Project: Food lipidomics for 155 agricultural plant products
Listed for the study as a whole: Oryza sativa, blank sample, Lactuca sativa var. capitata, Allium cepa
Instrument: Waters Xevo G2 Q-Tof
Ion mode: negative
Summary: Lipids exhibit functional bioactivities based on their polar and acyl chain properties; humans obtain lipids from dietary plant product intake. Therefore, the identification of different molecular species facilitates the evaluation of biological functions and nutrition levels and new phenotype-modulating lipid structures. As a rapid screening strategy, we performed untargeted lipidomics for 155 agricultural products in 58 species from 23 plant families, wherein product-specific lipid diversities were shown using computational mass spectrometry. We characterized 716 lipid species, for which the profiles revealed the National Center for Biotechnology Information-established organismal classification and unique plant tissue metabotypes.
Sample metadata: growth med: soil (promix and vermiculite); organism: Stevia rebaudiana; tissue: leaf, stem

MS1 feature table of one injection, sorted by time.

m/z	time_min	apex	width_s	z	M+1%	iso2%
245.951	6.27	1.9e2	3	-	-	-
884.644	6.27	5.1e2	2	-	-	-
856.603	6.27	3.9e2	4	-	-	-
134.034	6.27	3.7e2	2	-	-	-
903.651	6.27	3.1e2	2	-	-	-
900.693	6.27	2.9e2	4	-	-	-
195.808	6.27	1.6e2	4	-	-	-
877.656	6.28	6.5e2	4	-	-	-
869.556	6.28	5.8e2	3	-	-	-
878.644	6.28	4.7e2	2	-	-	-
997.716	6.28	2.9e2	4	-	-	-
1512.158	6.28	2.1e2	2	-	-	-
941.554	6.28	1.5e2	1	-	-	-
697.478	6.28	3.0e2	3	-	-	-
915.686	6.28	2.9e2	5	1	38	-
158.974	6.29	5.9e2	5	-	-	-
902.678	6.29	5.5e2	4	-	-	-
670.444	6.29	4.6e2	3	-	-	-
1031.759	6.29	2.1e2	3	-	-	-
159.977	6.29	2.0e2	3	-	-	-
872.638	6.29	4.0e2	3	-	-	-
870.559	6.29	6.1e2	3	-	-	-
915.701	6.29	4.2e2	3	-	-	-
842.597	6.29	4.1e2	5	-	-	-
320.711	6.30	2.5e2	2	-	-	-
940.594	6.30	1.6e2	2	-	-	-
452.456	6.30	6.0e2	5	-	-	-
868.610	6.30	3.8e2	2	-	-	-
951.489	6.30	2.0e2	2	-	-	-
793.428	6.30	1.9e2	2	-	-	-
197.808	6.31	2.6e2	3	-	-	-
903.665	6.31	2.8e2	2	-	-	-
1018.762	6.31	1.6e2	2	-	-	-
157.932	6.31	1.5e2	2	-	-	-
533.484	6.31	1.5e2	3	-	-	-
914.701	6.32	5.2e2	2	-	-	-
802.550	6.32	2.8e2	3	-	-	-
879.664	6.32	2.8e2	2	-	-	-
748.635	6.32	4.8e2	1	-	-	-
751.638	6.32	2.9e2	2	-	-	-
799.690	6.32	2.8e2	5	-	-	-
673.471	6.32	2.5e2	3	-	-	-
809.627	6.32	2.3e2	2	-	-	-
873.632	6.32	1.7e2	4	-	-	-
887.690	6.32	7.4e2	2	-	-	-
1055.773	6.32	6.1e2	2	1	55	64
453.458	6.32	2.0e2	2	-	-	-
569.493	6.33	6.4e2	5	-	-	-
823.562	6.33	4.4e2	2	-	-	-
187.941	6.33	4.0e2	2	-	-	-
804.581	6.33	3.7e2	3	-	-	-
803.567	6.33	3.6e2	2	-	-	-
231.933	6.33	2.3e2	2	-	-	-
712.677	6.34	4.3e2	2	-	-	-
531.412	6.34	2.8e2	2	-	-	-
694.460	6.34	3.8e2	2	-	-	-
524.515	6.34	3.2e2	4	-	-	-
857.611	6.35	2.8e2	4	-	-	-
107.026	6.35	1.7e2	2	-	-	-
136.053	6.35	1.6e2	2	-	-	-
914.687	6.35	5.6e2	3	1	56	-
569.499	6.35	5.6e2	4	-	-	-
696.473	6.35	4.3e2	5	-	-	-
809.662	6.35	4.0e2	2	-	-	-
804.596	6.35	3.2e2	3	-	-	-
159.980	6.35	2.8e2	2	-	-	-
825.671	6.35	2.1e2	2	-	-	-
794.703	6.35	5.1e2	3	-	-	-
1057.747	6.35	4.2e2	2	-	-	-
843.590	6.35	3.4e2	2	-	-	-
570.497	6.36	4.4e2	3	-	-	-
691.435	6.36	3.7e2	2	-	-	-
868.631	6.36	3.3e2	7	-	-	-
796.700	6.36	2.9e2	3	-	-	-
591.533	6.37	5.9e2	4	1	53	-
850.672	6.37	5.8e2	2	-	-	-
794.692	6.37	4.9e2	3	-	-	-
873.661	6.37	4.0e2	2	-	-	-
698.481	6.37	1.6e2	1	-	-	-
106.042	6.37	3.1e2	4	-	-	-
826.651	6.37	2.1e2	3	-	-	-
844.607	6.38	1.8e2	6	-	-	-
669.456	6.38	6.4e2	12	-	-	-
672.458	6.38	4.9e2	3	-	-	-
795.698	6.38	4.7e2	3	-	-	-
712.669	6.38	4.5e2	2	-	-	-
775.666	6.38	3.9e2	4	-	-	-
591.543	6.39	5.2e2	3	1	59	-
1068.766	6.39	3.6e2	7	1	67	-
180.839	6.39	6.3e2	7	-	-	-
937.521	6.39	3.5e2	2	-	-	-
1442.898	6.39	2.7e2	4	-	-	-
750.656	6.39	2.7e2	5	-	-	-
873.690	6.39	2.3e2	3	-	-	-
176.842	6.40	6.2e2	6	-	-	-
1073.751	6.40	4.2e2	5	1	41	-
673.481	6.40	3.4e2	7	-	-	-
911.699	6.40	3.1e2	4	-	-	-
853.648	6.40	2.5e2	6	-	-	-
1042.748	6.40	2.3e2	5	-	-	-
793.440	6.41	4.2e2	5	-	-	-
1107.711	6.41	2.1e2	4	-	-	-
722.676	6.41	1.8e2	5	-	-	-
1103.736	6.43	7.0e2	5	1	106	-
759.637	6.43	4.8e2	2	-	-	-
729.641	6.43	2.7e2	5	-	-	-
1443.924	6.43	1.7e2	5	-	-	-
874.683	6.44	2.6e2	8	-	-	-
723.669	6.44	1.9e2	4	-	-	-
802.550	6.44	1.9e2	4	-	-	-
696.459	6.45	3.7e2	5	-	-	-
123.059	6.46	4.0e2	2	-	-	-
144.882	6.46	3.3e2	5	-	-	-
786.686	6.46	1.6e2	3	-	-	-
697.486	6.47	3.6e2	7	-	-	-
768.683	6.47	3.2e2	2	-	-	-
759.652	6.47	2.2e2	2	-	-	-
101.935	6.47	1.5e2	8	-	-	-
873.670	6.48	4.2e2	5	-	-	-
842.600	6.48	2.7e2	5	-	-	-
670.459	6.48	3.1e2	2	-	-	-
320.720	6.48	2.7e2	6	-	-	-
939.530	6.48	2.6e2	2	-	-	-
1103.723	6.48	2.6e2	1	-	-	-
758.648	6.48	1.8e2	2	-	-	-
794.439	6.48	1.6e2	4	-	-	-
1131.757	6.48	3.7e2	2	-	-	-
124.056	6.48	2.8e2	4	-	-	-
915.683	6.48	1.9e2	3	-	-	-
734.472	6.48	1.5e2	3	-	-	-
1442.930	6.49	4.3e2	2	-	-	-
691.442	6.49	2.5e2	6	-	-	-
887.684	6.49	1.8e2	2	-	-	-
1129.755	6.49	6.0e2	4	-	-	-
884.658	6.49	3.2e2	4	-	-	-
142.885	6.49	2.8e2	2	-	-	-
828.655	6.49	2.7e2	2	-	-	-
843.607	6.49	1.7e2	2	-	-	-
1105.687	6.50	2.3e2	3	1	74	-
195.811	6.50	2.2e2	6	-	-	-
113.000	6.50	1.8e2	1	-	-	-
1034.784	6.50	4.4e2	2	-	-	-
180.841	6.51	7.5e2	14	-	-	-
571.508	6.51	5.3e2	3	-	-	-
1441.906	6.51	3.4e2	3	1	113	-
951.511	6.51	2.2e2	6	-	-	-
871.629	6.51	5.9e2	8	1	50	-
886.695	6.51	4.8e2	4	-	-	-
694.458	6.51	3.9e2	7	-	-	-
875.665	6.51	3.5e2	3	-	-	-
618.526	6.51	2.8e2	3	-	-	-
1099.771	6.51	2.8e2	2	-	-	-
869.604	6.51	1.8e2	3	-	-	-
914.674	6.52	1.9e2	1	-	-	-
617.516	6.52	1.9e2	5	-	-	-
993.764	6.52	1.5e2	3	-	-	-
197.812	6.52	4.6e2	2	-	-	-
937.530	6.52	4.4e2	3	-	-	-
826.720	6.52	3.0e2	2	-	-	-
124.052	6.52	2.1e2	9	-	-	-
137.011	6.52	1.5e2	6	-	-	-
764.614	6.53	3.4e2	7	-	-	-
868.613	6.53	2.8e2	5	-	-	-
1094.775	6.53	1.9e2	2	-	-	-
533.501	6.53	1.8e2	4	-	-	-
793.437	6.54	1.9e2	5	-	-	-
844.612	6.54	1.6e2	3	-	-	-
691.432	6.55	3.8e2	4	-	-	-
765.613	6.55	3.4e2	4	-	-	-
322.715	6.56	3.3e2	4	-	-	-
587.502	6.57	4.5e2	4	-	-	-
670.451	6.57	3.1e2	5	-	-	-
763.596	6.57	1.8e2	5	-	-	-
1019.794	6.57	1.7e2	3	-	-	-
1057.789	6.57	7.5e2	7	1	53	-
1091.994	6.57	3.7e2	3	-	-	-
581.471	6.57	3.2e2	7	-	-	-
643.459	6.58	2.9e2	4	-	-	-
740.678	6.59	5.5e2	4	1	48	-
706.489	6.59	2.7e2	6	-	-	-
465.470	6.59	1.9e2	3	-	-	-
673.456	6.60	6.7e2	3	-	-	-
609.502	6.60	4.7e2	7	-	-	-
123.057	6.60	4.2e2	2	-	-	-
144.879	6.60	3.5e2	4	-	-	-
842.594	6.60	3.4e2	5	-	-	-
842.668	6.60	2.2e2	3	-	-	-
730.650	6.60	1.6e2	4	-	-	-
937.544	6.61	6.0e2	2	-	-	-
1019.778	6.61	3.4e2	5	-	-	-
697.495	6.62	3.9e2	3	-	-	-
757.674	6.62	2.7e2	4	1	42	-
503.476	6.63	3.4e2	5	-	-	-
916.704	6.64	2.4e2	3	-	-	-
804.563	6.64	1.6e2	2	-	-	-
142.881	6.65	2.2e2	6	-	-	-
134.037	6.65	2.0e2	4	-	-	-
916.728	6.65	1.9e2	4	-	-	-
871.617	6.65	5.5e2	2	-	-	-
1445.933	6.65	3.8e2	2	-	-	-
